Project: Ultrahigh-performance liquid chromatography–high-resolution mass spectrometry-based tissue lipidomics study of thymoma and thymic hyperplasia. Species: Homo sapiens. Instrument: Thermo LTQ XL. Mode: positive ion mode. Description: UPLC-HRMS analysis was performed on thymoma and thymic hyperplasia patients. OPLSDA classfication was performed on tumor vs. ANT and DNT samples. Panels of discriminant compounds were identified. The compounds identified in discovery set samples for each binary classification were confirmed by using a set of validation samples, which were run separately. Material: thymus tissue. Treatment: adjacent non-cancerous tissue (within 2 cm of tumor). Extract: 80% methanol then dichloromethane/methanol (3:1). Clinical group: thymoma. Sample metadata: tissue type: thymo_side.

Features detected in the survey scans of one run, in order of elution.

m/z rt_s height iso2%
218.699 1020 5.9e4 -
875.846 1020 5.5e4 -
196.829 1020 5.2e4 -
283.741 1020 4.8e4 -
225.203 1020 4.3e4 -
902.781 1020 4.1e4 -
874.586 1020 3.4e4 -
901.862 1020 3.1e4 -
901.715 1020 3.0e4 -
218.950 1020 2.9e4 -
198.713 1020 2.6e4 -
429.254 1020 2.5e4 -
915.807 1020 2.3e4 -
618.126 1020 2.2e4 -
875.932 1020 2.1e4 -
225.453 1020 2.1e4 -
874.541 1020 2.0e4 -
874.407 1020 1.9e4 -
822.727 1020 1.9e4 -
945.828 1020 1.9e4 -
241.457 1020 1.7e4 -
221.915 1020 1.5e4 -
601.445 1020 1.4e4 -
875.084 1020 1.4e4 -
874.497 1020 1.3e4 -
874.441 1020 1.3e4 -
1142.287 1020 1.2e4 -
198.699 1020 1.1e4 -
884.773 1020 1.0e4 -
302.305 1020 8.0e3 -
984.890 1020 7.6e3 -
126.054 1020 7.0e3 -
882.752 1020 6.9e3 -
895.712 1021 7.3e4 17
906.754 1021 5.7e4 -
196.831 1021 5.6e4 -
794.822 1021 2.7e4 -
198.708 1021 2.6e4 -
952.809 1021 1.8e4 -
212.195 1021 1.5e4 -
